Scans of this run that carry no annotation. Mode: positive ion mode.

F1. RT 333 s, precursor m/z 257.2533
103.0745   23; 109.1024   13; 116.0671   13; 117.0889   15; 123.1151   13; 125.0954   15; 132.1104   16; 135.1169   15; 140.1148   15; 153.1236   34; 163.0732   17; 167.0667   13; 173.1446   14; 177.1624   13; 183.1731   48; 184.1771   22; 187.1668   15; 205.1893   13; 215.2025   17; 219.1891   17; 219.2097   19; 233.0748   17; 237.2195   10; 240.2322   100; 240.2692   42; 241.2143   54; 241.2834   17; 241.8118   14; 242.2210   13

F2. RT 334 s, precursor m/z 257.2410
93.0676   30; 103.0749   46; 109.1028   82; 115.0797   36; 117.0876   34; 121.0960   27; 131.1053   25; 132.1087   33; 135.1181   22; 137.1047   37; 145.1186   22; 147.1181   25; 149.0450   33; 149.1339   36; 153.1211   34; 158.9591   27; 163.0732   39; 165.1577   37; 172.0684   30; 173.1524   28; 187.1669   46; 193.1886   28; 195.1028   30; 201.1604   34; 215.1897   30; 220.2087   31; 240.2314   61; 240.2648   28; 241.2215   46; 245.0284   28; 257.2442   100

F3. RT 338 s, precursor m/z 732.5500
111.0400   9; 115.0754   10; 117.0904   9; 131.0824   10; 139.0461   8; 143.1100   8; 163.0616   10; 164.9968   8; 175.1293   28; 176.1392   8; 195.1250   8; 207.1181   9; 214.1875   7; 217.1774   11; 233.1726   14; 243.1275   11; 253.0761   9; 259.0891   8; 323.1921   8; 335.1930   8; 357.2120   8; 364.1747   7; 390.3607   7; 394.2079   8; 395.1954   7; 411.2033   8; 415.2205   8; 425.3243   8; 444.1726   9; 465.3403   8; 577.3174   8; 715.5156   20; 716.4401   9; 716.5204   10; 730.4478   9; 732.5475   100

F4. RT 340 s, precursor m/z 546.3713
95.0827   8; 125.1308   7; 139.0696   7; 157.1226   14; 185.1199   7; 193.1665   7; 215.1255   7; 225.1485   8; 227.9224   7; 232.1288   9; 247.1994   7; 267.1920   7; 276.2122   9; 299.1862   6; 307.1411   9; 337.1037   7; 339.2347   7; 431.2723   7; 440.2511   7; 457.3294   7; 477.2573   7; 498.4841   8; 500.4836   7; 501.4626   7; 503.2674   8; 503.3169   21; 504.3217   5; 505.3346   7; 510.1999   6; 513.3033   8; 543.3226   7; 546.3666   100

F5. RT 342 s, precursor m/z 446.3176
159.1126   31; 172.1128   31; 189.1259   31; 287.2609   38; 341.0203   34; 355.2458   33; 359.2554   31; 387.3342   31; 396.8572   33; 406.2675   38; 409.2986   51; 414.0668   31; 446.3207   100

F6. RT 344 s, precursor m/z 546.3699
111.0839   3; 115.9575   4; 118.0979   4; 127.1134   3; 136.0753   3; 138.0585   3; 181.1032   3; 212.0455   4; 215.1633   4; 223.1332   3; 240.2375   3; 275.1359   3; 305.2240   3; 321.1651   3; 324.1900   3; 335.1929   3; 352.2541   4; 367.2466   3; 379.2031   3; 387.2479   3; 388.2344   3; 389.2340   3; 431.5010   3; 447.2660   4; 481.4706   4; 493.3568   3; 503.3157   14; 504.3244   6; 507.3474   3; 510.4286   3; 526.9979   4; 527.9827   4; 543.3792   3; 544.3401   3; 544.4271   4; 546.3691   100

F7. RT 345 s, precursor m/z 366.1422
120.0983   70; 149.1324   74; 161.0192   100; 227.1335   70; 285.2660   93; 326.1490   63; 346.2498   78; 363.2570   70; 364.2770   78

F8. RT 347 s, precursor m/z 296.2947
97.0645   4; 97.1017   5; 109.0627   5; 109.0959   5; 110.0658   4; 111.1132   5; 145.1244   5; 150.1343   5; 219.2154   6; 233.0625   4; 237.1076   7; 239.2374   10; 240.2313   4; 257.2473   47; 258.2508   10; 259.2074   5; 275.2569   10; 279.2302   4; 296.2936   100

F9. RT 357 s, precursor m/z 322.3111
95.0807   6; 123.1145   6; 142.9436   6; 151.0962   6; 159.0825   4; 163.1098   5; 165.0683   4; 185.1523   4; 195.1361   4; 199.1223   4; 207.1725   5; 217.1657   5; 223.1214   4; 307.2037   5; 322.3083   100

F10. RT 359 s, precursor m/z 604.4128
107.0889   5; 124.0744   6; 152.0773   4; 159.1327   4; 169.1030   4; 181.1006   4; 199.1235   6; 209.0712   4; 213.1646   5; 214.1265   4; 215.1605   5; 228.1265   4; 263.1662   4; 292.1881   4; 295.2202   7; 296.2429   4; 302.2166   6; 307.1759   4; 331.2137   13; 333.1393   7; 335.2549   4; 337.1024   7; 338.2112   4; 363.1966   5; 371.2430   4; 433.2367   4; 435.2677   6; 447.3048   4; 494.2892   4; 545.4623   4; 561.3570   24; 562.3599   19; 563.3638   4; 569.2204   4; 602.3510   4; 604.4100   100

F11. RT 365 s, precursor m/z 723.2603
221.1332   3; 347.3719   3; 366.1441   4; 379.1542   4; 381.1084   100; 382.1095   27; 383.1071   7; 384.1127   4; 721.4767   10

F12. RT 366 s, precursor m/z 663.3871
105.0324   8; 117.0717   9; 129.0689   10; 135.0753   8; 155.1006   17; 156.0702   11; 160.0394   10; 160.9991   11; 162.9677   9; 163.0769   8; 179.0649   8; 179.0836   11; 183.1048   9; 206.1579   10; 221.1332   12; 237.1615   8; 259.0988   10; 283.2650   8; 286.0088   8; 288.8976   11; 303.2047   7; 321.2360   6; 339.2456   8; 343.1826   8; 343.2121   8; 365.1334   100; 366.1389   20; 453.2907   10; 600.3145   16; 661.2455   11; 661.3733   8; 661.4181   7

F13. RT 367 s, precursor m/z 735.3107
123.0799   4; 199.1004   4; 214.1120   4; 223.1402   5; 224.1383   5; 225.1503   20; 241.1463   7; 243.1613   22; 244.1677   4; 261.1732   18; 262.1756   7; 269.1753   15; 279.1841   7; 287.1870   50; 288.1900   14; 297.2432   8; 305.1963   11; 311.1840   6; 313.2033   18; 314.2021   8; 315.9985   5; 331.2130   39; 332.2180   11; 333.2177   4; 335.2104   7; 349.2203   8; 365.1346   6; 377.1992   10; 393.1584   6; 393.2636   9; 395.0137   4; 411.1786   15; 412.1757   7; 585.6741   5; 700.3977   4; 735.3068   100

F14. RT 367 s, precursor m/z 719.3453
121.0656   3; 365.1339   100; 366.1386   35; 367.1385   3; 381.1077   46; 638.4242   4; 717.4695   3

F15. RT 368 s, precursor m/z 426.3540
95.0808   7; 97.0617   7; 105.0353   6; 125.0597   7; 163.0781   5; 169.1186   7; 217.1335   8; 250.2219   8; 257.2524   7; 265.2571   10; 280.2315   8; 293.0486   8; 309.2755   7; 322.3106   21; 323.3188   7; 350.1901   6; 364.2000   6; 365.1837   5; 367.2845   11; 370.0852   4; 391.3356   6; 399.1085   5; 413.0076   7; 426.3571   100

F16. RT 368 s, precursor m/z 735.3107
105.0320   5; 110.0700   4; 124.0257   6; 160.9713   5; 199.1054   5; 221.0947   6; 225.1510   14; 228.1535   4; 243.1601   21; 256.2011   5; 259.1536   5; 261.1720   26; 269.1774   12; 270.1812   6; 279.1812   13; 287.1873   41; 288.1920   8; 297.2466   9; 303.1989   5; 305.1963   7; 313.2033   23; 329.2011   6; 331.2149   48; 332.2213   9; 349.2212   16; 377.1987   6; 380.9086   5; 381.1165   8; 393.1615   7; 393.2204   5; 393.2571   6; 395.1622   5; 411.1726   12; 412.1714   5; 613.2777   7; 735.3077   100

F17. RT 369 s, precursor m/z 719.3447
91.0551   5; 106.0422   4; 124.0833   4; 125.0974   4; 146.0937   5; 163.0743   3; 177.1068   4; 184.0745   4; 217.1393   4; 225.1424   5; 230.1187   4; 238.1712   4; 243.1461   5; 247.1649   4; 249.2133   4; 251.1441   5; 259.1628   4; 269.1830   4; 283.1544   4; 287.1711   4; 291.1490   3; 291.2372   3; 293.2902   5; 301.2013   4; 313.2160   4; 335.2403   4; 365.1338   100; 366.1379   35; 367.1401   6; 376.3167   4; 381.1079   33; 396.1841   4; 399.1934   4; 411.1831   4; 507.3610   4; 653.4259   4

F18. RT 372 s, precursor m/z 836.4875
319.2795   4; 336.3112   8; 337.3124   6; 341.2645   100; 342.2681   23; 343.2715   6; 357.2328   7; 416.2632   8; 417.2719   4; 418.2679   6; 419.2678   3; 421.2205   96; 422.2274   18; 423.2192   10; 437.1921   3; 443.2029   10; 755.4641   7; 761.4835   5; 836.4989   6

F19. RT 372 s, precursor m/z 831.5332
121.0589   5; 125.0596   7; 133.0856   10; 151.0942   15; 173.1105   5; 175.1289   16; 177.1412   5; 183.1719   5; 196.0202   5; 226.9448   5; 227.1275   5; 227.1990   33; 228.2036   8; 233.0716   5; 233.1696   9; 295.0940   5; 319.2820   31; 320.2856   9; 336.3077   100; 337.3110   10; 338.3169   8; 341.2649   78; 342.2650   8; 375.2468   7; 399.2341   11; 416.2664   71; 417.2708   16; 418.2621   13; 421.2237   38; 437.1862   10; 465.3472   8; 487.2288   10; 577.2074   5; 755.4689   15; 813.5223   13; 829.4242   9

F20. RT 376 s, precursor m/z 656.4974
99.0816   5; 115.0737   4; 117.0914   7; 124.0854   5; 125.0929   4; 133.0839   7; 139.0929   5; 140.0747   4; 144.0751   4; 157.1215   34; 161.1218   4; 175.1300   4; 177.1228   4; 201.1359   5; 207.0407   4; 215.1642   37; 216.1660   8; 233.1751   6; 234.1838   4; 267.2340   4; 273.2031   9; 291.2108   9; 309.2253   4; 331.2544   4; 332.2617   5; 334.2596   4; 363.3099   5; 373.2373   4; 439.2668   6; 465.3380   6; 496.9047   5; 619.3969   6; 637.3955   4; 639.4686   26; 640.4684   13; 656.4929   100

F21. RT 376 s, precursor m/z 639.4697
99.0782   15; 101.0935   8; 115.0774   8; 116.0778   7; 117.0915   11; 147.1119   8; 157.1203   100; 158.1239   9; 159.1351   8; 174.9990   7; 175.1324   19; 187.1460   7; 199.1193   8; 205.1398   7; 209.1337   9; 215.1629   51; 216.1687   13; 233.1716   18; 240.1666   8; 251.1850   7; 273.2035   49; 279.1871   9; 291.1961   15; 292.2049   7; 312.2170   29; 313.2176   7; 329.1885   8; 331.2487   18; 349.1803   11; 365.1357   24; 367.2809   8; 397.2332   8; 425.3140   10; 481.3265   8; 636.4141   9; 639.4706   15

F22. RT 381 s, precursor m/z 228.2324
105.0351   8; 117.0888   8; 145.9285   16; 145.9518   8; 152.0452   8; 161.9741   10; 163.9364   8; 171.1020   8; 181.9468   8; 186.9540   6; 194.1041   10; 208.0631   8; 228.2296   100

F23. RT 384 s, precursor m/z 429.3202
95.0885   4; 132.0995   4; 143.1053   4; 148.0878   4; 163.1555   5; 189.0439   4; 189.1204   4; 207.2066   3; 211.1375   4; 227.0691   3; 242.1520   3; 249.8760   4; 251.1284   3; 296.1573   4; 318.2466   4; 323.3852   4; 324.3244   100; 325.3237   18; 326.3310   5; 359.1461   4; 368.2762   4; 381.3628   3; 400.3542   3; 412.3531   3; 427.1099   3; 427.3866   7; 429.3167   60

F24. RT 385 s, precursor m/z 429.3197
177.1095   3; 184.1177   3; 217.1862   3; 229.9348   3; 249.2290   3; 257.1726   3; 275.1492   3; 324.3245   57; 325.3288   21; 326.3315   2; 367.1249   3; 375.2838   3; 384.3933   3; 393.2634   2; 395.3179   3; 410.2001   4; 411.2947   2; 411.3646   3; 427.3808   13; 429.3174   100

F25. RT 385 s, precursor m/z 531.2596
97.0645   5; 125.0996   6; 127.0507   4; 133.0831   4; 137.1001   5; 141.1097   4; 142.9372   4; 161.0899   4; 195.0945   4; 227.1227   4; 228.1295   5; 245.1387   8; 285.0881   5; 294.1523   4; 305.1755   5; 344.2256   4; 371.2385   4; 411.2957   5; 413.2661   4; 415.2530   4; 417.3055   4; 427.2883   4; 443.2618   4; 451.2939   5; 452.4052   14; 453.4057   5; 481.3466   3; 497.3458   10; 498.3401   7; 503.3098   3; 511.3436   3; 529.3351   7; 529.3671   3; 531.2571   100

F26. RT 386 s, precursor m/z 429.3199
105.0719   5; 109.1001   4; 141.0011   4; 177.1082   4; 181.0979   4; 193.1914   4; 202.0450   4; 211.9298   4; 217.8695   4; 227.1786   4; 229.1486   4; 233.1233   5; 244.0615   4; 258.2432   2; 274.2068   4; 322.2136   4; 324.3240   42; 325.3322   14; 328.2091   4; 329.1923   5; 329.2464   5; 333.3029   4; 334.1964   4; 371.2085   4; 378.2283   4; 391.2529   4; 394.3540   4; 400.0798   5; 411.3589   3; 415.3948   4; 427.3866   3; 429.3170   100

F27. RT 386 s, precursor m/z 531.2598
133.0863   13; 142.9389   7; 157.0603   6; 189.0876   6; 197.1333   6; 213.0311   6; 221.0681   6; 226.1549   7; 245.1450   8; 271.2321   6; 291.2283   8; 296.1231   6; 314.1703   6; 319.2476   6; 327.2581   12; 335.2221   7; 335.2658   6; 341.2104   4; 400.7203   7; 403.2268   5; 420.1697   6; 428.3038   6; 452.3955   9; 453.3984   5; 497.3483   10; 499.5099   7; 510.2357   6; 529.2308   6; 529.3608   11; 531.2562   100

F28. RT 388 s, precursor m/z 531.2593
133.0853   7; 142.9405   11; 166.0891   5; 173.0950   5; 231.1241   7; 244.1236   5; 248.2081   6; 291.2307   4; 295.1727   6; 299.1819   4; 319.9229   6; 325.2721   5; 351.2213   6; 363.2501   4; 385.2630   6; 401.1621   7; 403.2306   8; 413.2597   4; 427.3090   12; 447.3018   4; 449.3035   6; 451.2938   6; 451.3650   5; 452.3932   17; 453.3943   7; 454.9859   4; 481.3355   6; 482.2650   6; 497.3494   17; 498.3375   7; 513.3633   7; 529.0276   4; 529.3448   9; 529.3836   15; 531.2547   100

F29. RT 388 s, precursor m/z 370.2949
107.0724   11; 109.1022   17; 115.0797   10; 121.0629   20; 128.9853   13; 133.0862   11; 137.1280   10; 139.0714   9; 141.0908   11; 143.0672   9; 165.0892   9; 202.0309   10; 209.1114   15; 221.1922   9; 227.1271   87; 228.1295   18; 229.1335   9; 229.1697   10; 264.8654   10; 268.2738   7; 269.1667   9; 303.9021   12; 308.2500   11; 324.3258   100; 325.3288   15; 331.2154   11; 344.2588   9; 353.2774   10; 355.1071   10; 368.4244   8

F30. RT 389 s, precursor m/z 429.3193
121.0634   6; 133.0152   8; 162.1337   6; 177.1095   6; 180.1787   6; 226.2147   6; 227.2115   6; 228.1517   6; 229.1125   8; 290.0984   6; 297.1812   6; 301.1737   6; 311.2921   19; 312.3000   6; 324.3217   18; 325.3248   7; 333.2993   6; 335.3022   8; 358.2236   6; 384.1751   6; 393.3124   8; 403.1437   6; 411.3577   4; 413.3005   4; 427.3169   7; 429.3185   100

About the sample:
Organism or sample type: Homo sapiens
Instrument: maXis
Preparation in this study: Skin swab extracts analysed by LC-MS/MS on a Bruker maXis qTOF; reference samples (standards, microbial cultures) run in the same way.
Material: skin swab
Title: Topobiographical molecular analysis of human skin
